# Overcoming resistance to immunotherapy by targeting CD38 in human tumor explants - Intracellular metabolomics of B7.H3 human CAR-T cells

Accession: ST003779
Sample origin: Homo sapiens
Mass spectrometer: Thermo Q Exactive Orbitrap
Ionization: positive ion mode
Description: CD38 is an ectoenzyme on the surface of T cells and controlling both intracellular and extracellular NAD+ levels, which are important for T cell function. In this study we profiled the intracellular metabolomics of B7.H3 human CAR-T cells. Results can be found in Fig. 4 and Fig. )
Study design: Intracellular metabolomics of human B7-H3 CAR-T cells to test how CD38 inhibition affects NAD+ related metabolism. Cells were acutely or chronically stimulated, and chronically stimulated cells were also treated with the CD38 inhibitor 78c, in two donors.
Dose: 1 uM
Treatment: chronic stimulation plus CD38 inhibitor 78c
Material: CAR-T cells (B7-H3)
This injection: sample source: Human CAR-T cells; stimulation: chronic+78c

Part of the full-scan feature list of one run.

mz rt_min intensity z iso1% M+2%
247.131 0.50 4.7e5 - - -
221.104 0.50 4.7e5 - - -
192.088 0.50 4.7e5 - - -
141.102 0.50 4.7e5 - - -
154.061 0.50 4.6e5 - - -
222.099 0.50 4.6e5 - - -
233.115 0.50 4.6e5 - - -
127.050 0.50 4.6e5 - - -
216.125 0.50 4.6e5 - - -
116.082 0.50 4.5e5 - - -
196.120 0.50 4.5e5 - - -
182.104 0.50 4.5e5 - - -
128.118 0.50 4.4e5 - - -
155.082 0.50 4.3e5 - - -
181.072 0.50 4.2e5 - - -
171.088 0.50 4.2e5 - - -
169.072 0.50 4.1e5 - - -
207.088 0.50 4.0e5 - - -
199.120 0.50 4.0e5 - - -
198.124 0.50 4.0e5 - - -
246.135 0.50 4.0e5 - - -
219.124 0.50 3.9e5 - - -
162.103 0.50 3.9e5 - - -
152.093 0.50 3.9e5 - - -
127.062 0.50 3.9e5 - - -
139.062 0.50 3.9e5 - - -
187.098 0.50 3.8e5 - - -
194.093 0.50 3.8e5 - - -
182.129 0.50 3.8e5 - - -
113.082 0.50 3.7e5 - - -
157.098 0.50 3.7e5 - - -
204.088 0.50 3.7e5 - - -
235.130 0.50 3.7e5 - - -
180.077 0.50 3.7e5 - - -
225.135 0.50 3.7e5 - - -
120.056 0.50 3.5e5 - - -
152.119 0.50 3.5e5 - - -
203.093 0.50 3.4e5 - - -
231.136 0.50 3.4e5 - - -
114.103 0.50 3.3e5 - - -
229.120 0.50 3.3e5 - - -
172.072 0.50 3.2e5 - - -
173.083 0.50 3.2e5 - - -
123.092 0.50 3.2e5 - - -
245.115 0.50 3.2e5 - - -
217.109 0.50 3.1e5 - - -
170.129 0.50 3.1e5 - - -
244.120 0.50 3.1e5 - - -
121.076 0.50 3.1e5 - - -
100.051 0.50 3.1e5 - - -
191.130 0.50 3.0e5 - - -
219.099 0.50 3.0e5 - - -
166.109 0.50 3.0e5 - - -
113.108 0.50 3.0e5 - - -
153.066 0.50 2.9e5 - - -
243.136 0.50 2.9e5 - - -
230.104 0.50 2.9e5 - - -
169.098 0.50 2.8e5 - - -
203.104 0.50 2.8e5 - - -
168.088 0.50 2.8e5 - - -
235.119 0.50 2.6e5 - - -
214.109 0.50 2.6e5 - - -
111.067 0.50 2.6e5 - - -
167.129 0.50 2.6e5 - - -
139.051 0.50 2.6e5 - - -
241.120 0.50 2.6e5 - - -
212.104 0.50 2.5e5 - - -
115.050 0.50 2.5e5 - - -
166.062 0.50 2.5e5 - - -
208.109 0.50 2.5e5 - - -
186.124 0.50 2.5e5 - - -
127.098 0.50 2.4e5 - - -
176.082 0.50 2.4e5 - - -
206.140 0.50 2.4e5 - - -
231.099 0.50 2.3e5 - - -
258.135 0.50 2.3e5 - - -
143.118 0.50 2.3e5 - - -
114.055 0.50 2.3e5 - - -
271.131 0.50 2.3e5 - - -
192.114 0.50 2.3e5 - - -
150.078 0.50 2.3e5 - - -
164.119 0.50 2.3e5 - - -
193.073 0.50 2.2e5 - - -
205.120 0.50 2.2e5 - - -
158.129 0.50 2.2e5 - - -
162.067 0.50 2.2e5 - - -
189.078 0.50 2.2e5 - - -
113.046 0.50 2.1e5 - - -
220.120 0.74 5.1e5 - - -
217.120 0.74 5.0e5 - - -
194.104 0.74 4.7e5 - - -
219.099 0.74 3.0e5 - - -
169.109 0.78 4.6e5 - - -
87.092 0.78 4.2e5 - - -
208.120 0.78 3.6e5 - - -
197.104 0.78 3.4e5 - - -
154.098 0.91 1.4e6 - - -
145.097 0.91 1.2e6 - - -
103.087 0.91 1.0e6 - - -
155.093 0.91 9.7e5 - - -
